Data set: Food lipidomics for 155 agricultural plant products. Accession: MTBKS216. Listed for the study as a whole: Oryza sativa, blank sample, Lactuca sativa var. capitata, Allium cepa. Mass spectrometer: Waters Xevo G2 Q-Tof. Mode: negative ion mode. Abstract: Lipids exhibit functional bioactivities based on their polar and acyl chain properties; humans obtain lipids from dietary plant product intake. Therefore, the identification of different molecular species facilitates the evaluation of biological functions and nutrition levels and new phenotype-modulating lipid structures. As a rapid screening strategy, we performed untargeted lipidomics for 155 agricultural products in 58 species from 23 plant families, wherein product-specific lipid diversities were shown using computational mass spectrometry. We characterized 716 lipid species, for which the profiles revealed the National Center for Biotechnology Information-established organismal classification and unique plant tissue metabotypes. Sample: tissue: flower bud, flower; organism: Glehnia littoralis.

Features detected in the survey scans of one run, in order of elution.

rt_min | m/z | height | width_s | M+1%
2.08 | 485.282 | 7.8e2 | 2 | -
2.08 | 144.882 | 6.1e2 | 2 | -
2.08 | 159.982 | 5.0e2 | 4 | -
2.08 | 191.020 | 4.6e2 | 4 | -
2.08 | 142.883 | 4.2e2 | 4 | -
2.08 | 130.041 | 4.0e2 | 3 | -
2.08 | 162.896 | 2.6e2 | 4 | -
2.08 | 195.813 | 5.6e2 | 2 | -
2.08 | 406.014 | 4.1e2 | 3 | -
2.09 | 289.183 | 8.8e2 | 2 | -
2.09 | 344.108 | 6.4e2 | 4 | -
2.09 | 319.231 | 5.8e2 | 2 | -
2.09 | 377.154 | 4.4e2 | 3 | -
2.09 | 121.042 | 4.3e2 | 4 | -
2.09 | 261.894 | 3.3e2 | 2 | -
2.09 | 424.082 | 2.4e2 | 2 | -
2.09 | 414.042 | 7.8e2 | 1 | -
2.09 | 119.026 | 7.0e2 | 2 | -
2.09 | 231.933 | 6.8e2 | 3 | -
2.09 | 622.257 | 5.9e2 | 2 | -
2.09 | 187.944 | 5.6e2 | 4 | -
2.09 | 159.893 | 4.2e2 | 1 | -
2.09 | 614.223 | 3.2e2 | 3 | -
2.09 | 429.131 | 2.4e2 | 2 | -
2.09 | 379.150 | 2.3e2 | 2 | -
2.09 | 112.998 | 2.1e2 | 2 | -
2.09 | 632.278 | 5.5e2 | 2 | -
2.09 | 144.922 | 5.5e2 | 3 | -
2.09 | 672.239 | 2.5e2 | 2 | -
2.09 | 245.193 | 2.4e2 | 2 | -
2.09 | 438.085 | 2.0e2 | 2 | -
2.10 | 372.099 | 6.1e2 | 5 | -
2.10 | 584.333 | 5.7e2 | 4 | -
2.10 | 129.940 | 2.6e2 | 3 | -
2.10 | 174.959 | 2.5e2 | 2 | -
2.10 | 279.858 | 2.4e2 | 4 | -
2.10 | 343.102 | 7.1e2 | 2 | -
2.10 | 223.839 | 6.9e2 | 2 | -
2.10 | 177.907 | 3.6e2 | 2 | -
2.11 | 254.940 | 5.0e2 | 4 | -
2.11 | 612.214 | 3.8e2 | 3 | -
2.11 | 220.844 | 4.4e2 | 3 | -
2.11 | 486.287 | 3.3e2 | 2 | -
2.11 | 416.040 | 3.1e2 | 2 | -
2.11 | 320.713 | 2.2e2 | 2 | -
2.12 | 684.395 | 7.8e2 | 2 | 21
2.12 | 255.822 | 7.8e2 | 7 | -
2.12 | 405.151 | 6.6e2 | 2 | -
2.12 | 239.904 | 2.3e2 | 3 | -
2.12 | 424.075 | 4.9e2 | 2 | -
2.12 | 115.919 | 5.5e2 | 3 | -
2.12 | 144.924 | 4.3e2 | 6 | -
2.12 | 129.936 | 2.6e2 | 2 | -
2.12 | 134.864 | 2.1e2 | 3 | -
2.13 | 159.976 | 6.0e2 | 2 | -
2.14 | 257.822 | 7.5e2 | 2 | -
2.14 | 101.937 | 4.9e2 | 3 | -
2.14 | 495.292 | 2.3e2 | 3 | -
2.14 | 111.015 | 2.0e2 | 4 | -
2.14 | 106.041 | 3.7e2 | 5 | -
2.16 | 137.007 | 7.6e2 | 3 | -
2.16 | 724.332 | 4.5e2 | 5 | -
2.17 | 662.338 | 5.4e2 | 6 | -
2.17 | 602.337 | 5.2e2 | 4 | -
2.17 | 1058.661 | 4.8e2 | 3 | -
2.17 | 1175.750 | 4.6e2 | 3 | -
2.18 | 160.844 | 4.2e2 | 4 | -
2.18 | 624.382 | 2.2e2 | 3 | -
2.19 | 107.028 | 7.1e2 | 4 | -
2.19 | 551.360 | 4.7e2 | 5 | -
2.19 | 189.860 | 3.0e2 | 4 | -
2.20 | 601.345 | 3.7e2 | 6 | -
2.20 | 613.377 | 2.7e2 | 5 | -
2.21 | 724.355 | 4.6e2 | 4 | -
2.21 | 401.089 | 3.1e2 | 3 | -
2.21 | 648.407 | 2.4e2 | 5 | -
2.22 | 101.934 | 2.2e2 | 5 | -
2.22 | 684.393 | 3.6e2 | 3 | -
2.22 | 628.364 | 3.5e2 | 7 | -
2.24 | 297.870 | 4.9e2 | 3 | -
2.24 | 144.880 | 3.6e2 | 3 | -
2.24 | 225.799 | 3.0e2 | 2 | -
2.24 | 320.718 | 4.9e2 | 4 | -
2.24 | 663.338 | 2.8e2 | 3 | -
2.24 | 134.898 | 2.2e2 | 5 | -
2.24 | 159.977 | 3.4e2 | 2 | -
2.24 | 261.896 | 2.5e2 | 6 | -
2.25 | 191.017 | 4.3e2 | 7 | -
2.25 | 134.036 | 3.2e2 | 1 | -
2.25 | 299.201 | 3.0e2 | 4 | -
2.25 | 119.026 | 2.5e2 | 2 | -
2.25 | 612.380 | 5.6e2 | 2 | -
2.25 | 322.715 | 4.5e2 | 3 | -
2.26 | 102.946 | 4.2e2 | 2 | -
2.26 | 160.838 | 3.4e2 | 1 | -
2.27 | 600.341 | 3.9e2 | 3 | -
2.27 | 160.846 | 2.9e2 | 2 | -
2.27 | 305.936 | 5.6e2 | 4 | -
2.27 | 200.863 | 2.3e2 | 2 | -
2.28 | 263.892 | 3.8e2 | 3 | -
2.29 | 660.421 | 4.0e2 | 2 | -
2.29 | 144.922 | 4.1e2 | 3 | -
2.29 | 662.326 | 2.4e2 | 2 | -
2.30 | 684.388 | 2.1e2 | 3 | -
2.30 | 199.804 | 8.8e2 | 12 | -
2.30 | 144.880 | 5.0e2 | 3 | -
2.30 | 162.839 | 4.1e2 | 2 | -
2.31 | 261.891 | 5.9e2 | 1 | -
2.31 | 299.868 | 5.6e2 | 2 | -
2.31 | 136.052 | 2.6e2 | 2 | -
2.31 | 243.895 | 2.7e2 | 2 | -
2.31 | 182.840 | 2.4e2 | 3 | -
2.32 | 318.718 | 2.9e2 | 1 | -
2.32 | 107.026 | 5.0e2 | 2 | -
2.32 | 324.716 | 3.3e2 | 2 | -
2.33 | 255.823 | 8.1e2 | 1 | -
2.33 | 261.895 | 4.7e2 | 4 | -
2.33 | 320.714 | 9.2e2 | 1 | -
2.33 | 611.368 | 3.5e2 | 2 | -
2.33 | 144.918 | 3.3e2 | 3 | -
2.33 | 111.009 | 2.9e2 | 2 | -
2.34 | 142.882 | 3.9e2 | 6 | -
2.34 | 322.718 | 7.1e2 | 3 | -
2.34 | 303.938 | 4.4e2 | 2 | -
2.35 | 658.396 | 6.6e2 | 1 | -
2.35 | 115.923 | 2.2e2 | 4 | -
2.35 | 134.894 | 2.0e2 | 3 | -
2.35 | 322.714 | 5.2e2 | 2 | -
2.35 | 297.872 | 3.3e2 | 2 | -
2.36 | 160.843 | 3.5e2 | 2 | -
2.36 | 162.837 | 2.5e2 | 4 | -
2.37 | 134.899 | 3.2e2 | 2 | -
2.37 | 112.998 | 2.5e2 | 2 | -
2.37 | 223.836 | 3.3e2 | 3 | -
2.38 | 320.721 | 5.7e2 | 1 | -
2.38 | 277.211 | 3.1e2 | 2 | -
2.38 | 263.890 | 2.7e2 | 2 | -
2.38 | 118.923 | 2.2e2 | 3 | -
2.38 | 179.840 | 2.6e2 | 2 | -
2.38 | 101.935 | 7.5e2 | 1 | -
2.38 | 259.817 | 4.0e2 | 2 | -
2.40 | 261.889 | 5.5e2 | 5 | -
2.40 | 134.894 | 4.3e2 | 2 | -
2.40 | 277.222 | 3.6e2 | 2 | -
2.40 | 610.378 | 3.8e2 | 2 | -
2.40 | 658.407 | 3.5e2 | 4 | -
2.40 | 200.860 | 2.1e2 | 2 | -
2.40 | 134.037 | 5.8e2 | 2 | -
2.40 | 142.887 | 4.0e2 | 2 | -
2.40 | 123.059 | 2.2e2 | 2 | -
2.41 | 568.369 | 5.0e2 | 2 | -
2.41 | 116.929 | 3.6e2 | 2 | -
2.41 | 119.024 | 2.6e2 | 1 | -
2.42 | 191.017 | 3.5e2 | 2 | -
2.42 | 299.865 | 3.1e2 | 4 | -
2.43 | 297.868 | 3.4e2 | 2 | -
2.43 | 257.822 | 5.9e2 | 5 | -
2.43 | 263.889 | 3.0e2 | 2 | -
2.43 | 227.794 | 2.0e2 | 3 | -
2.44 | 261.894 | 9.1e2 | 3 | -
2.44 | 144.924 | 7.2e2 | 2 | -
2.44 | 200.855 | 3.4e2 | 3 | -
2.45 | 671.476 | 3.4e2 | 2 | -
2.45 | 134.896 | 8.0e2 | 2 | -
2.45 | 259.814 | 3.8e2 | 3 | -
2.45 | 137.004 | 2.9e2 | 2 | -
2.46 | 320.715 | 5.0e2 | 3 | -
2.46 | 322.716 | 4.4e2 | 2 | -
2.46 | 610.367 | 3.1e2 | 2 | -
2.46 | 160.843 | 5.4e2 | 2 | -
2.46 | 144.879 | 3.1e2 | 5 | -
2.46 | 159.976 | 2.5e2 | 5 | -
2.47 | 200.860 | 3.6e2 | 3 | -
2.47 | 299.206 | 2.1e2 | 2 | -
2.47 | 130.039 | 2.4e2 | 2 | -
2.48 | 223.844 | 7.0e2 | 1 | -
2.48 | 153.868 | 3.0e2 | 3 | -
2.48 | 124.054 | 3.9e2 | 1 | -
2.48 | 225.797 | 3.2e2 | 3 | -
2.48 | 199.805 | 9.3e2 | 6 | -
2.49 | 162.839 | 5.9e2 | 3 | -
2.49 | 146.969 | 3.0e2 | 2 | -
2.49 | 227.792 | 2.3e2 | 4 | -
2.49 | 107.022 | 3.4e2 | 2 | -
2.50 | 322.713 | 7.0e2 | 4 | -
2.50 | 144.921 | 2.5e2 | 3 | -
2.51 | 101.933 | 3.1e2 | 4 | -
2.51 | 132.871 | 2.2e2 | 2 | -
2.51 | 261.894 | 6.2e2 | 1 | -
2.51 | 137.034 | 2.7e2 | 2 | -
2.52 | 191.020 | 4.9e2 | 6 | -
2.52 | 299.865 | 3.1e2 | 3 | -
2.52 | 324.710 | 3.1e2 | 5 | -
2.52 | 101.937 | 3.0e2 | 3 | -
2.52 | 116.927 | 2.0e2 | 3 | -
2.52 | 746.451 | 4.6e2 | 2 | -
2.52 | 261.889 | 3.8e2 | 1 | -
2.53 | 201.801 | 3.7e2 | 5 | -
2.53 | 123.053 | 2.3e2 | 2 | -
2.53 | 125.874 | 2.0e2 | 1 | -
